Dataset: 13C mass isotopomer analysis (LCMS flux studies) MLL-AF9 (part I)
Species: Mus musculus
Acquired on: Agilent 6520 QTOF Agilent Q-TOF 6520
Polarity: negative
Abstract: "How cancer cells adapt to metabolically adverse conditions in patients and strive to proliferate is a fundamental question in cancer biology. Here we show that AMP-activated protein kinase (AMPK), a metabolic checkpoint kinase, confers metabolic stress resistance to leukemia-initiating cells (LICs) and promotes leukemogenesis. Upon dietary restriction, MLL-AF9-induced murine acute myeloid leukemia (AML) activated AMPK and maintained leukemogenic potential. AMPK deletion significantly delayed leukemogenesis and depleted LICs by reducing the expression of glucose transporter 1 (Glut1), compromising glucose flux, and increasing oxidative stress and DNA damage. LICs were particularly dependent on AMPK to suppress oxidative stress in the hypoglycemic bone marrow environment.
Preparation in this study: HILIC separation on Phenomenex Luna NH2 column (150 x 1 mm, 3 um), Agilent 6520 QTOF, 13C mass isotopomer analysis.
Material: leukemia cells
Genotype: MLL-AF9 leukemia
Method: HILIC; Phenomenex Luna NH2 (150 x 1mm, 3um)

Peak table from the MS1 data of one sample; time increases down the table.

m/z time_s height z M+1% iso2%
260.916 1601 1.3e3 - - -
558.312 1601 1.2e3 - - -
315.253 1602 2.7e3 - - -
699.345 1602 2.5e3 1 37 -
351.229 1602 2.2e3 - - -
931.424 1602 2.2e3 1 54 54
646.310 1602 1.5e3 - - -
477.260 1602 1.3e3 - - -
727.355 1603 2.0e3 - - -
121.036 1603 1.5e3 - - -
949.435 1603 1.4e3 - - -
274.143 1603 1.4e3 - - -
500.271 1603 1.3e3 - - -
199.169 1603 1.3e3 - - -
813.397 1603 1.2e3 - - -
903.415 1603 1.2e3 - - -
273.150 1604 4.6e3 - - -
513.293 1604 3.9e3 - - -
197.806 1604 2.8e3 - - -
513.664 1604 2.1e3 2 51 -
679.341 1604 2.0e3 - - -
1028.345 1604 1.7e3 1 70 -
501.264 1605 3.9e3 - - -
529.287 1605 3.7e3 1 43 -
811.412 1605 1.7e3 - - -
967.417 1605 1.2e3 1 59 -
488.266 1606 2.3e3 - - -
929.433 1606 2.1e3 - - -
501.664 1607 4.4e3 2 63 -
514.670 1607 4.0e3 2 59 -
689.349 1607 3.2e3 - - -
1030.355 1608 4.4e3 1 58 -
494.969 1608 2.0e3 - - -
474.236 1608 1.4e3 - - -
502.256 1609 2.2e3 - - -
358.156 1609 1.8e3 - - -
848.384 1609 1.2e3 - - -
455.131 1610 4.5e3 1 31 43
499.278 1610 2.2e3 - - -
363.053 1610 1.9e3 - - -
445.224 1610 1.5e3 - - -
490.275 1610 1.2e3 - - -
227.200 1611 3.5e3 - - -
664.330 1611 2.4e3 - - -
446.021 1611 2.1e3 - - -
562.120 1611 2.0e3 - - -
679.221 1611 2.0e3 - - -
515.677 1611 1.9e3 - - -
847.394 1611 1.2e3 1 76 -
265.147 1612 4.3e3 - - -
393.030 1612 2.8e3 1 42 -
665.328 1612 2.4e3 - - -
355.008 1612 1.8e3 - - -
429.009 1612 1.7e3 - - -
875.400 1612 1.7e3 - - -
544.965 1612 1.6e3 - - -
349.076 1612 1.3e3 - - -
531.282 1613 2.1e3 - - -
1032.368 1613 1.6e3 - - -
789.356 1613 1.6e3 - - -
489.273 1614 3.4e3 - - -
267.169 1614 3.3e3 - - -
353.012 1614 3.3e3 - - -
444.236 1614 2.7e3 - - -
303.146 1614 1.9e3 - - -
253.216 1614 1.6e3 - - -
594.960 1614 1.4e3 - - -
503.272 1615 4.4e3 - - -
663.344 1615 3.4e3 - - -
388.128 1615 2.1e3 - - -
543.283 1615 1.6e3 - - -
403.181 1615 1.3e3 - - -
288.086 1615 1.2e3 - - -
544.293 1615 1.2e3 - - -
241.216 1616 3.5e3 - - -
472.248 1616 3.0e3 - - -
403.045 1616 2.8e3 - - -
279.230 1616 2.1e3 - - -
365.095 1616 1.7e3 - - -
446.230 1616 1.7e3 - - -
620.296 1616 1.6e3 - - -
240.058 1616 1.3e3 - - -
488.270 1617 2.6e3 - - -
332.913 1617 2.1e3 - - -
473.253 1617 1.5e3 - - -
317.095 1617 1.4e3 - - -
329.921 1617 1.4e3 - - -
461.249 1617 1.3e3 - - -
486.249 1618 2.7e3 - - -
401.191 1618 1.7e3 - - -
372.133 1618 1.5e3 - - -
336.897 1618 1.3e3 - - -
261.056 1618 1.2e3 - - -
517.266 1619 2.7e3 - - -
329.091 1619 2.1e3 - - -
545.286 1619 1.9e3 - - -
445.218 1619 1.9e3 - - -
195.030 1619 1.4e3 - - -
644.959 1619 1.4e3 - - -
316.059 1619 1.3e3 - - -
500.261 1619 1.3e3 - - -
544.288 1619 1.3e3 - - -
313.906 1619 1.2e3 - - -
331.102 1620 2.9e3 - - -
328.167 1620 1.5e3 - - -
330.078 1620 1.4e3 - - -
390.128 1620 1.4e3 - - -
249.159 1621 4.6e3 1 16 -
293.175 1621 3.5e3 - - -
274.051 1621 2.2e3 - - -
306.075 1621 2.1e3 - - -
431.177 1622 1.5e3 - - -
694.955 1622 1.4e3 - - -
417.184 1622 1.3e3 - - -
615.170 1622 1.2e3 - - -
281.246 1623 4.8e3 1 28 -
347.107 1623 4.8e3 1 29 -
312.907 1623 4.2e3 - - -
425.058 1623 3.3e3 1 41 49
499.275 1623 2.2e3 - - -
367.238 1623 1.9e3 - - -
415.177 1623 1.9e3 - - -
449.036 1623 1.8e3 - - -
474.228 1623 1.7e3 - - -
210.929 1623 1.7e3 - - -
427.047 1623 1.7e3 - - -
358.153 1623 1.5e3 - - -
397.010 1623 1.5e3 - - -
463.032 1624 3.3e3 - - -
288.093 1624 2.9e3 - - -
307.193 1624 1.8e3 - - -
289.077 1624 1.8e3 - - -
317.099 1624 1.3e3 - - -
248.042 1624 1.2e3 - - -
503.091 1625 2.2e3 - - -
314.905 1625 1.7e3 - - -
272.149 1625 1.4e3 - - -
753.377 1625 1.4e3 - - -
337.208 1625 1.2e3 - - -
388.130 1626 2.7e3 - - -
269.247 1626 2.6e3 - - -
458.221 1626 2.2e3 - - -
176.044 1626 1.3e3 - - -
468.239 1626 1.2e3 - - -
515.274 1627 3.8e3 - - -
134.893 1627 2.9e3 - - -
650.143 1627 2.0e3 - - -
497.282 1627 1.6e3 - - -
195.031 1627 1.4e3 - - -
389.122 1627 1.4e3 - - -
421.078 1627 1.2e3 - - -
677.336 1627 1.2e3 - - -
941.501 1628 1.4e3 - - -
513.069 1630 3.1e3 1 42 53
446.221 1630 1.7e3 - - -
599.097 1630 1.3e3 - - -
727.354 1630 1.3e3 - - -
587.107 1632 2.8e3 1 49 -
289.057 1632 1.9e3 - - -
559.179 1632 1.4e3 - - -
249.976 1632 1.3e3 - - -
371.084 1633 1.7e3 - - -
650.207 1633 1.5e3 - - -
570.100 1633 1.5e3 - - -
313.088 1633 1.3e3 - - -
358.153 1633 1.3e3 - - -
530.294 1633 1.2e3 - - -
387.062 1634 4.7e3 1 27 -
483.134 1634 3.5e3 - - -
469.132 1634 1.5e3 - - -
913.483 1634 1.4e3 - - -
651.198 1634 1.3e3 - - -
649.209 1636 2.4e3 - - -
937.482 1636 1.3e3 1 51 -
484.135 1637 1.6e3 - - -
460.225 1637 1.6e3 - - -
569.096 1638 2.9e3 - - -
623.088 1639 1.8e3 1 52 51
493.104 1639 1.7e3 - - -
483.257 1639 1.3e3 - - -
343.085 1641 2.8e3 - - -
458.236 1641 1.8e3 - - -
543.270 1641 1.4e3 - - -
344.088 1641 1.2e3 - - -
978.514 1642 1.6e3 2 85 -
488.271 1642 1.4e3 - - -
939.495 1642 1.2e3 - - -
217.002 1642 1.2e3 - - -
525.130 1643 4.5e3 1 37 -
760.511 1643 3.7e3 - - -
957.249 1643 2.8e3 1 75 57
917.512 1643 2.0e3 - - -
484.256 1643 1.4e3 - - -
957.999 1644 3.5e3 - - -
897.284 1646 4.1e3 1 66 -
451.160 1646 3.7e3 - - -
957.510 1646 2.7e3 1 70 -
425.055 1647 2.2e3 - - -
452.159 1647 1.8e3 - - -
793.317 1647 1.6e3 - - -
463.138 1647 1.5e3 - - -
312.113 1647 1.5e3 - - -
345.079 1648 2.8e3 - - -
489.268 1648 1.7e3 - - -
889.484 1648 1.6e3 - - -
844.488 1649 1.8e3 - - -
810.526 1650 2.4e3 - - -
761.514 1650 1.6e3 - - -
915.499 1651 3.6e3 - - -
548.104 1651 1.3e3 - - -
482.252 1652 2.4e3 - - -
620.436 1652 2.4e3 1 32 -
271.098 1652 2.0e3 - - -
484.262 1652 1.3e3 - - -
463.148 1652 1.2e3 - - -
607.055 1653 4.2e3 1 47 63
622.114 1653 1.5e3 - - -
533.048 1653 1.2e3 - - -
969.544 1653 1.2e3 - - -
249.159 1653 1.2e3 - - -
622.107 1654 1.7e3 - - -
524.109 1654 1.5e3 - - -
661.369 1654 1.4e3 - - -
599.108 1655 4.7e3 1 52 -
271.156 1655 3.8e3 - - -
401.047 1655 3.7e3 - - -
457.244 1655 2.9e3 - - -
623.098 1655 2.5e3 1 49 -
329.092 1655 1.7e3 - - -
195.029 1655 1.6e3 - - -
419.083 1656 4.3e3 1 35 -
617.120 1656 4.1e3 1 51 -
621.115 1656 3.2e3 - - -
620.431 1656 2.0e3 1 38 -
663.459 1656 1.5e3 - - -
257.923 1657 4.0e3 - - -
331.100 1657 2.4e3 - - -
695.460 1657 2.1e3 1 52 -
272.149 1657 1.4e3 - - -
248.042 1657 1.2e3 - - -
610.058 1657 1.2e3 - - -
619.132 1658 2.6e3 - - -
601.119 1658 1.9e3 1 44 -
916.502 1658 1.8e3 - - -
360.135 1658 1.2e3 - - -
713.063 1659 3.3e3 1 64 -
261.053 1659 1.6e3 - - -
529.280 1659 1.6e3 - - -
620.126 1659 1.4e3 - - -
306.074 1660 1.7e3 - - -
525.119 1660 1.5e3 - - -
281.247 1660 1.3e3 - - -
457.746 1660 1.2e3 - - -
423.093 1661 2.5e3 1 40 -
276.932 1661 2.2e3 - - -
458.235 1661 1.9e3 - - -
389.123 1661 1.7e3 - - -
618.126 1661 1.7e3 - - -
489.275 1661 1.4e3 - - -
959.006 1661 1.2e3 - - -
580.093 1662 3.5e3 - - -
329.087 1662 1.7e3 - - -
751.461 1662 1.5e3 - - -
431.173 1662 1.2e3 - - -
836.544 1663 2.7e3 - - -
774.525 1664 2.4e3 - - -
289.058 1664 2.3e3 - - -
751.457 1664 1.7e3 - - -
613.158 1665 4.6e3 1 52 39
671.137 1665 2.9e3 - - -
725.479 1665 2.7e3 - - -
824.545 1665 1.3e3 - - -
502.252 1665 1.3e3 - - -
465.278 1666 1.5e3 - - -
400.052 1667 2.1e3 - - -
814.548 1667 1.6e3 - - -
663.195 1667 1.5e3 - - -
544.129 1668 1.4e3 - - -
967.524 1669 1.9e3 - - -
343.087 1669 1.9e3 - - -
468.127 1669 1.2e3 - - -
445.222 1670 2.5e3 - - -
959.015 1670 2.0e3 2 64 -
621.122 1670 1.5e3 - - -
346.087 1670 1.3e3 - - -
482.251 1671 2.8e3 - - -
317.093 1671 1.3e3 - - -
966.519 1672 3.1e3 - - -
585.106 1672 1.6e3 - - -
763.171 1673 3.5e3 1 56 39
941.515 1673 2.6e3 1 53 -
248.044 1673 1.4e3 - - -
780.472 1673 1.3e3 - - -
673.126 1674 2.1e3 1 67 -
437.267 1675 1.9e3 - - -
747.532 1675 1.9e3 - - -
422.106 1675 1.4e3 - - -
136.890 1675 1.3e3 - - -
715.507 1676 2.8e3 1 40 -
332.915 1676 2.4e3 - - -
502.244 1676 1.3e3 - - -
463.279 1677 2.0e3 - - -
582.073 1677 1.8e3 - - -
531.085 1677 1.7e3 1 45 61
746.535 1678 3.5e3 - - -
725.498 1678 3.3e3 - - -
274.050 1678 2.4e3 - - -
260.918 1678 2.2e3 - - -
272.150 1678 1.3e3 - - -
483.137 1678 1.2e3 - - -
764.528 1679 1.5e3 1 69 -
745.162 1679 1.4e3 - - -
813.546 1680 4.2e3 - - -
431.180 1680 1.3e3 - - -
331.268 1680 1.2e3 - - -
288.067 1680 1.2e3 - - -
402.051 1680 1.2e3 - - -
738.179 1681 4.2e3 - - -
965.515 1681 3.4e3 - - -
312.907 1681 3.0e3 - - -
529.079 1681 2.5e3 1 45 -
482.753 1681 1.8e3 - - -
837.123 1681 1.6e3 - - -
359.117 1681 1.6e3 - - -
798.555 1681 1.3e3 - - -
787.081 1682 3.1e3 1 71 83
741.526 1682 2.4e3 1 40 -
195.032 1682 1.5e3 - - -
312.169 1682 1.2e3 - - -
835.117 1683 4.4e3 - - -
750.528 1683 1.7e3 - - -
466.137 1684 3.8e3 - - -
544.136 1684 3.2e3 - - -
715.512 1684 2.5e3 - - -
663.338 1684 1.3e3 - - -
331.105 1685 2.1e3 - - -
779.150 1685 2.1e3 - - -
545.126 1686 3.8e3 1 41 -
800.543 1686 2.4e3 - - -
775.529 1686 2.1e3 - - -
529.284 1686 1.5e3 - - -
581.111 1687 3.7e3 - - -
793.181 1687 2.8e3 - - -
836.119 1687 2.3e3 - - -
853.142 1687 1.3e3 - - -
727.517 1687 1.3e3 - - -
249.973 1687 1.3e3 - - -
525.101 1688 2.3e3 - - -
821.614 1688 1.5e3 - - -
471.759 1688 1.4e3 - - -
317.096 1688 1.2e3 - - -
259.920 1689 3.0e3 - - -
641.204 1689 1.9e3 - - -
272.155 1690 1.3e3 - - -
852.153 1690 1.2e3 - - -
801.544 1691 1.4e3 - - -
271.098 1692 1.9e3 - - -
711.462 1692 1.4e3 - - -
685.507 1692 1.2e3 - - -
457.242 1693 1.4e3 - - -
329.147 1694 1.3e3 - - -
328.032 1694 1.2e3 - - -
791.192 1695 2.9e3 - - -
415.178 1695 1.5e3 - - -
431.176 1695 1.2e3 - - -
370.243 1696 3.4e3 - - -
861.223 1696 1.5e3 - - -
693.144 1696 1.3e3 - - -
780.511 1697 1.3e3 - - -
804.561 1698 1.6e3 - - -
801.545 1698 1.2e3 - - -
779.551 1698 1.2e3 - - -
740.523 1699 4.7e3 - - -
176.044 1699 1.2e3 - - -
467.130 1700 1.9e3 - - -
482.249 1701 1.9e3 - - -
576.494 1701 1.5e3 - - -
605.448 1701 1.3e3 - - -
591.402 1702 1.7e3 - - -
719.199 1703 2.8e3 - - -
775.540 1703 1.9e3 1 51 -
516.271 1703 1.3e3 - - -
764.533 1704 1.6e3 - - -
739.181 1705 4.7e3 1 62 -
466.134 1705 3.7e3 - - -
583.200 1705 1.7e3 - - -
260.921 1705 1.7e3 - - -
613.157 1705 1.2e3 - - -
330.083 1706 1.5e3 - - -
931.991 1706 1.3e3 - - -
565.219 1706 1.3e3 - - -
463.144 1707 4.1e3 1 46 -
662.223 1707 3.2e3 - - -
794.184 1707 1.7e3 - - -
716.181 1708 1.3e3 - - -
249.972 1708 1.3e3 - - -
931.489 1709 1.5e3 - - -
815.190 1709 1.5e3 1 68 70
503.264 1709 1.3e3 - - -
197.806 1709 1.3e3 - - -
